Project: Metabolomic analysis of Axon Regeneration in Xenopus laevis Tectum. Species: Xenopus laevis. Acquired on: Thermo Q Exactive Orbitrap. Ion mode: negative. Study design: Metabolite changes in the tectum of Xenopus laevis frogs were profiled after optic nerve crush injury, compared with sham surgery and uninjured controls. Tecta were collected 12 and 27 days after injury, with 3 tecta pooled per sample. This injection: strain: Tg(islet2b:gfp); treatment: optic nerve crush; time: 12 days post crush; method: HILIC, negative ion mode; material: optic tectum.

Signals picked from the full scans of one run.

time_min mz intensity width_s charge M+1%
2.07 255.8223 2.8e4 4 - -
2.07 132.8636 1.1e4 6 - -
2.07 182.9880 9.4e3 6 - -
2.07 287.0783 8.7e3 9 - -
2.07 185.8652 8.4e3 7 - -
2.07 183.9196 4.9e3 13 - -
2.07 131.9893 4.7e3 8 - -
2.11 224.9825 1.1e4 13 - -
2.12 305.9635 7.5e4 3 - -
2.12 227.7937 6.8e4 5 - -
2.12 307.9610 6.4e4 3 1 11
2.12 142.8957 5.7e4 5 - -
2.12 386.0750 5.5e4 9 - -
2.12 82.9529 5.5e4 6 - -
2.12 180.8990 5.2e4 4 - -
2.12 170.8701 4.3e4 4 - -
2.12 244.8068 3.2e4 9 - -
2.12 177.8649 3.1e4 29 - -
2.12 312.7315 3.0e4 8 - -
2.12 172.0839 2.9e4 6 - -
2.12 180.9724 2.6e4 4 - -
2.12 128.9585 2.5e4 4 - -
2.12 314.7294 2.3e4 3 - -
2.12 169.8328 2.3e4 48 - -
2.12 300.0968 2.1e4 8 - -
2.12 146.9377 2.0e4 4 - -
2.12 144.8927 1.8e4 8 - -
2.12 310.7335 1.7e4 8 - -
2.12 189.9310 1.6e4 3 - -
2.12 182.8961 1.5e4 4 - -
2.12 129.9748 1.5e4 8 - -
2.12 191.8546 1.4e4 4 - -
2.12 158.8700 1.3e4 9 - -
2.12 214.8797 1.3e4 7 - -
2.12 229.7909 1.1e4 4 - -
2.12 118.0135 9.8e3 7 - -
2.12 100.9037 8.3e3 5 - -
2.12 316.7267 7.8e3 8 - -
2.12 264.9346 6.9e3 8 - -
2.12 326.8302 6.9e3 7 - -
2.12 126.8799 6.8e3 7 - -
2.12 269.7461 6.7e3 3 - -
2.12 433.2362 5.8e3 7 - -
2.12 233.8273 5.6e3 16 - -
2.12 154.9228 5.2e3 5 - -
2.12 288.0876 5.1e3 12 - -
2.12 265.7502 4.6e3 8 - -
2.12 182.8099 4.5e3 9 - -
2.14 194.9881 3.2e4 8 - -
2.14 167.8359 2.4e4 18 - -
2.14 594.3228 2.3e4 9 - -
2.14 248.8024 1.0e4 4 - -
2.14 171.8313 8.7e3 22 - -
2.14 181.8602 7.7e3 9 - -
2.14 219.0905 7.5e3 4 - -
2.21 193.8150 4.1e4 4 - -
2.21 132.8711 4.3e3 13 - -
2.25 82.9529 4.4e4 8 - -
2.25 159.8678 2.3e4 4 - -
2.26 190.9279 6.2e4 7 - -
2.26 160.8428 3.0e4 4 - -
2.26 128.9586 3.0e4 4 - -
2.26 105.9593 2.8e4 8 - -
2.26 257.8194 2.6e4 4 - -
2.26 255.8223 2.5e4 4 - -
2.26 156.0559 2.3e4 6 - -
2.26 441.6816 1.9e4 4 - -
2.26 166.8325 1.7e4 6 - -
2.26 439.6846 1.5e4 4 - -
2.26 231.0709 1.2e4 4 - -
2.26 443.6787 1.1e4 4 - -
2.26 316.9482 9.2e3 7 - -
2.26 132.8635 7.7e3 6 - -
2.26 437.6876 6.9e3 4 - -
2.26 140.0044 4.3e3 12 - -
2.28 80.9731 6.2e3 9 - -
2.33 159.8686 7.9e4 6 - -
2.33 82.9529 7.1e4 5 - -
2.33 164.0040 5.1e4 5 - -
2.33 125.8981 4.0e4 7 - -
2.33 176.8167 3.6e4 7 - -
2.33 128.9585 3.5e4 4 - -
2.33 132.8641 2.7e4 7 - -
2.33 246.8050 2.6e4 7 - -
2.33 314.1126 2.1e4 7 - -
2.33 226.8013 2.0e4 7 - -
2.33 127.8963 1.8e4 6 - -
2.33 134.8678 1.6e4 6 - -
2.33 314.7291 1.5e4 6 1 34
2.33 185.8652 1.3e4 7 - -
2.33 229.7909 1.2e4 6 - -
2.33 423.2076 1.1e4 14 - -
2.33 336.8592 9.7e3 9 - -
2.33 180.8116 9.0e3 7 - -
2.33 384.9358 6.7e3 9 - -
2.33 234.7615 6.5e3 9 - -
2.33 134.8688 5.9e3 6 - -
2.33 102.9555 5.8e3 4 - -
2.33 309.0667 5.5e3 7 - -
2.33 117.0196 5.4e3 7 - -
2.33 179.8407 5.3e3 5 - -
2.33 148.9054 5.2e3 8 - -
2.33 112.9719 4.2e3 15 - -
2.35 345.1837 5.9e4 6 1 20
2.35 142.8957 4.8e4 7 - -
2.35 135.9700 3.7e4 5 - -
2.35 246.1249 2.2e4 7 1 23
2.35 167.8360 2.1e4 67 - -
2.35 438.2437 8.9e3 7 - -
2.35 210.8837 8.1e3 13 - -
2.35 121.9120 7.7e3 17 - -
2.35 181.8602 7.0e3 16 - -
2.35 224.8267 6.9e3 7 - -
2.35 197.9226 4.3e3 14 - -
2.37 386.0750 5.9e4 7 1 18
2.37 180.9725 4.7e4 5 - -
2.37 178.8798 4.0e4 12 - -
2.37 224.8034 3.6e4 5 - -
2.37 172.8672 3.5e4 5 - -
2.37 309.9587 3.4e4 6 1 11
2.37 138.0046 3.4e4 13 - -
2.37 186.0014 3.0e4 6 - -
2.37 232.1091 3.0e4 7 1 17
2.37 118.0036 2.8e4 20 - -
2.37 298.9433 2.8e4 13 - -
2.37 191.8547 2.2e4 5 - -
2.37 222.0801 2.2e4 7 1 19
2.37 248.9606 2.1e4 6 - -
2.37 189.9311 2.1e4 7 - -
2.37 236.0959 1.8e4 6 - -
2.37 129.9748 1.8e4 6 - -
2.37 220.8141 1.8e4 7 - -
2.37 214.8797 1.8e4 5 - -
2.37 321.1031 1.5e4 6 - -
2.37 231.0710 1.5e4 6 - -
2.37 121.0033 1.5e4 6 - -
2.37 196.9466 1.3e4 5 - -
2.37 209.0614 1.3e4 6 - -
2.37 188.9327 1.3e4 4 - -
2.37 126.8800 1.2e4 5 - -
2.37 98.9056 1.2e4 13 - -
2.37 316.9482 1.2e4 5 - -
2.37 287.0782 1.1e4 7 - -
2.37 249.0995 1.1e4 7 - -
2.37 241.7579 9.8e3 14 - -
2.37 159.8780 9.5e3 5 - -
2.37 118.0135 9.3e3 5 - -
2.37 180.8130 9.0e3 8 - -
2.37 119.9460 9.0e3 4 - -
2.37 263.1153 8.4e3 6 - -
2.37 146.8910 8.3e3 14 - -
2.37 332.9224 8.2e3 6 - -
2.37 146.9651 8.1e3 4 - -
2.37 222.8297 8.0e3 6 - -
2.37 239.7604 7.9e3 7 - -
2.37 141.8672 7.4e3 15 - -
2.37 368.0843 7.1e3 7 - -
2.37 270.0655 6.9e3 6 - -
2.37 243.7553 6.8e3 7 - -
2.37 238.0931 6.8e3 5 - -
2.37 100.9038 6.6e3 6 - -
2.37 408.1795 6.6e3 5 - -
2.37 240.8554 6.5e3 8 - -
2.37 145.9409 6.3e3 4 - -
2.37 236.0807 6.3e3 6 - -
2.37 87.7155 6.1e3 10 - -
2.37 128.8771 6.1e3 7 - -
2.37 143.8642 5.6e3 13 - -
2.37 130.9557 5.6e3 16 - -
2.37 178.9037 5.5e3 7 - -
2.37 157.8623 5.5e3 5 - -
2.37 220.0975 5.3e3 9 - -
2.37 163.8463 5.0e3 5 - -
2.37 316.8015 5.0e3 16 - -
2.37 172.1013 4.9e3 7 - -
2.37 409.1918 4.9e3 6 - -
2.37 118.9297 4.9e3 4 - -
2.37 215.8683 4.9e3 6 - -
2.37 395.1759 4.6e3 5 - -
2.37 164.1016 4.3e3 6 - -
2.38 207.8365 7.8e4 5 - -
2.38 205.8394 7.5e4 5 - -
2.38 180.8991 6.7e4 5 - -
2.38 158.8460 5.8e4 6 - -
2.38 68.9944 5.6e4 12 - -
2.38 170.8702 5.4e4 6 - -
2.38 144.9909 4.1e4 10 - -
2.38 255.8224 4.1e4 4 - -
2.38 105.9593 3.9e4 12 - -
2.38 178.8149 3.8e4 7 - -
2.38 257.8194 3.2e4 5 - -
2.38 146.9378 2.9e4 5 - -
2.38 215.1380 2.7e4 7 - -
2.38 250.1118 2.6e4 7 - -
2.38 209.8335 2.5e4 5 - -
2.38 182.8962 2.0e4 6 - -
2.38 441.6817 2.0e4 4 - -
2.38 439.6846 1.9e4 4 - -
2.38 153.9913 1.8e4 19 - -
2.38 418.0813 1.7e4 20 - -
2.38 231.9316 1.4e4 6 - -
2.38 259.8167 1.3e4 3 - -
2.38 162.9021 1.2e4 6 - -
2.38 443.6787 1.1e4 5 - -
2.38 117.0183 9.3e3 6 - -
2.38 252.1089 9.3e3 7 - -
2.38 248.8872 8.7e3 6 - -
2.38 238.8582 8.1e3 5 - -
2.38 152.9246 7.6e3 14 - -
2.38 228.7986 6.8e3 7 - -
2.38 329.1317 6.6e3 12 - -
2.38 222.8111 6.4e3 6 - -
2.38 131.0353 6.1e3 7 - -
2.38 177.8441 5.1e3 7 - -
2.38 326.1880 4.9e3 9 - -
2.38 203.8440 4.6e3 12 - -
2.38 172.1476 4.5e3 10 - -
2.38 379.1085 4.3e3 7 - -
2.45 189.8575 5.8e4 5 - -
2.47 68.9944 6.8e4 5 - -
2.47 284.0811 8.1e3 6 - -
2.47 419.2207 6.3e3 8 - -
2.47 220.1000 6.0e3 5 - -
2.47 87.7173 4.9e3 5 - -
2.47 131.0353 4.5e3 4 - -
2.49 159.8686 7.7e4 5 - -
2.49 170.8702 7.3e4 4 - -
2.49 148.0065 7.1e4 4 - -
2.49 107.9927 6.7e4 4 - -
2.49 158.8460 6.5e4 4 - -
2.49 125.8992 5.8e4 4 - -
2.49 172.0832 5.3e4 7 - -
2.49 142.8957 5.0e4 5 - -
2.49 172.0912 4.6e4 7 - -
2.49 172.8672 4.5e4 4 - -
2.49 328.1282 4.4e4 5 1 13
2.49 174.0941 4.4e4 4 - -
2.49 309.9586 4.1e4 3 - -
2.49 224.8034 4.0e4 4 - -
2.49 196.8109 3.9e4 6 - -
2.49 146.9378 3.9e4 5 - -
2.49 206.0125 3.6e4 4 - -
2.49 260.1407 3.6e4 4 1 14
2.49 232.1091 3.4e4 3 1 13
2.49 255.8223 3.3e4 3 - -
2.49 336.0782 3.2e4 8 - -
2.49 200.8051 3.1e4 5 - -
2.49 172.0904 3.1e4 6 - -
2.49 182.8962 3.0e4 4 - -
2.49 138.0046 3.0e4 7 - -
2.49 189.9311 3.0e4 5 - -
2.49 218.8170 3.0e4 5 - -
2.49 166.8325 3.0e4 3 - -
2.49 300.0970 3.0e4 5 1 14
2.49 248.9606 2.9e4 4 - -
2.49 257.8194 2.8e4 5 - -
2.49 203.7988 2.7e4 4 - -
2.49 314.1127 2.6e4 4 - -
2.49 191.8547 2.6e4 5 - -
2.49 214.8797 2.5e4 6 - -
2.49 172.0923 2.4e4 9 - -
2.49 102.9557 2.3e4 7 - -
2.49 129.9749 2.2e4 5 - -
2.49 127.8964 2.1e4 6 - -
2.49 258.9161 1.8e4 4 - -
2.49 219.0905 1.8e4 5 - -
2.49 118.0135 1.8e4 7 - -
2.49 277.1309 1.8e4 4 - -
2.49 231.0709 1.8e4 5 - -
2.49 321.1030 1.7e4 6 - -
2.49 231.9316 1.6e4 4 - -
2.49 126.8800 1.5e4 7 - -
2.49 185.8652 1.5e4 7 - -
2.49 316.9481 1.4e4 6 - -
2.49 197.8027 1.4e4 8 - -
2.49 209.0614 1.4e4 4 - -
2.49 298.0967 1.4e4 4 - -
2.49 110.9989 1.3e4 18 - -
2.49 249.0995 1.3e4 4 - -
2.49 155.9697 1.3e4 7 - -
2.49 105.0182 1.3e4 5 - -
2.49 196.9466 1.2e4 6 - -
2.49 264.9347 1.2e4 7 - -
2.49 339.2002 1.2e4 5 - -
2.49 264.1358 1.2e4 4 - -
2.49 222.8297 1.2e4 5 - -
2.49 263.1152 1.2e4 4 - -
2.49 173.0937 1.1e4 5 - -
2.49 146.9651 1.1e4 9 - -
2.49 270.0655 1.1e4 5 - -
2.49 188.9326 1.1e4 8 - -
2.49 248.8871 1.1e4 4 - -
2.49 174.0879 1.1e4 5 - -
2.49 179.9022 1.1e4 18 - -
2.49 433.2364 1.0e4 4 - -
2.49 408.1794 1.0e4 5 - -
2.49 346.1870 1.0e4 6 - -
2.49 288.0880 1.0e4 5 - -
2.49 287.1517 9.9e3 5 - -
2.49 238.8582 9.8e3 3 - -
2.49 252.1088 9.8e3 4 - -
2.49 498.2802 8.6e3 20 - -
2.49 222.8111 8.6e3 3 - -
2.49 164.8992 8.6e3 5 - -
2.49 171.8704 8.5e3 12 - -
2.49 484.2645 8.5e3 6 - -
2.49 207.9183 8.5e3 6 - -
2.49 311.9558 7.6e3 9 - -
2.49 108.9345 7.5e3 5 - -
2.49 216.8768 7.5e3 7 - -
2.49 286.0896 7.3e3 8 - -
2.49 318.0874 7.2e3 6 - -
2.49 148.9057 7.0e3 7 - -
2.49 300.0315 6.9e3 8 - -
2.49 172.1090 6.8e3 8 - -
2.49 512.2956 6.7e3 5 - -
2.49 245.9475 6.7e3 16 - -
2.49 236.0807 6.7e3 5 - -
2.49 156.8728 6.6e3 5 - -
2.49 230.7662 6.5e3 9 - -
2.49 273.8275 6.5e3 5 - -
2.49 405.2049 6.3e3 8 - -
2.49 87.7193 6.2e3 3 - -
2.49 169.8734 6.1e3 5 - -
2.49 179.8404 5.8e3 4 - -
2.49 88.0027 5.7e3 5 - -
2.49 518.0747 5.6e3 10 - -
2.49 161.8491 5.4e3 3 - -
2.49 250.8843 5.1e3 6 - -
2.49 432.0969 4.4e3 5 - -
2.49 138.0188 4.4e3 7 - -
2.49 387.2308 4.4e3 7 - -
2.49 89.0232 4.2e3 7 - -
2.51 248.9733 4.8e3 9 - -
2.52 352.0729 4.2e4 6 1 14
2.52 148.9517 2.5e4 6 - -
2.52 224.9826 2.0e4 5 - -
2.54 138.8592 7.5e4 6 - -
2.54 144.9909 3.3e4 5 - -
2.54 312.7316 2.8e4 12 - -
2.54 134.8671 2.4e4 7 - -
2.54 172.0629 6.7e3 9 - -
2.59 82.9706 7.6e4 3 - -
2.59 142.8957 2.6e4 4 - -
2.59 112.9823 1.5e4 12 - -
2.59 158.8700 1.1e4 7 - -
2.63 193.8151 6.2e4 4 - -
2.63 196.8109 2.3e4 5 - -
2.65 142.8957 3.3e4 4 - -
2.65 224.8033 1.9e4 6 - -
2.66 128.9586 3.8e4 6 - -
2.66 135.9701 3.5e4 6 - -
2.66 137.0082 1.9e4 4 - -
2.66 138.0047 1.7e4 17 - -
2.66 180.8780 1.5e4 19 - -
2.66 224.0773 6.8e3 16 - -
2.66 222.8112 6.6e3 22 - -
2.68 172.0829 4.0e4 6 - -
2.68 105.9593 2.6e4 7 - -
2.68 231.0710 1.4e4 12 - -
2.68 119.9460 8.7e3 16 - -
2.68 469.7130 7.2e3 10 - -
2.68 238.8583 6.7e3 17 - -
2.68 108.9345 6.6e3 13 - -
2.68 288.0880 6.5e3 16 - -
2.68 471.7101 6.1e3 6 - -
2.68 261.1440 6.1e3 43 - -
2.68 179.8408 5.6e3 7 - -
2.68 506.7082 4.8e3 6 - -
2.68 115.0026 4.6e3 12 - -
2.72 157.8704 8.0e4 18 - -
2.72 84.9500 7.0e4 7 - -
2.72 180.8991 7.0e4 6 - -
2.72 170.8703 6.3e4 6 - -
2.72 158.8460 5.2e4 7 - -
2.72 180.9726 4.3e4 6 - -
2.72 172.8673 4.3e4 6 - -
2.72 146.9378 3.8e4 6 - -
2.72 142.8957 3.3e4 5 - -
2.72 164.0041 3.2e4 8 - -
2.72 161.8418 2.7e4 6 - -
2.72 255.8223 2.5e4 7 - -
2.72 185.8653 2.4e4 6 - -
2.72 231.9316 1.9e4 6 - -
2.72 197.8024 1.6e4 8 - -
2.72 126.8800 1.4e4 7 - -
2.72 157.8624 1.4e4 7 - -
2.72 159.8780 1.3e4 7 - -
2.72 177.8442 9.5e3 6 - -
2.72 128.8771 9.4e3 9 - -
2.72 141.8672 9.0e3 9 - -
2.72 146.9651 8.2e3 7 - -
2.72 326.8304 8.2e3 8 - -
2.72 221.8523 8.2e3 6 - -
2.72 238.0931 7.6e3 15 - -
2.72 172.1096 7.5e3 34 - -
2.72 172.0264 7.2e3 9 - -
2.72 143.8643 7.0e3 10 - -
2.72 159.8593 6.8e3 8 - -
2.72 138.9059 6.5e3 16 - -
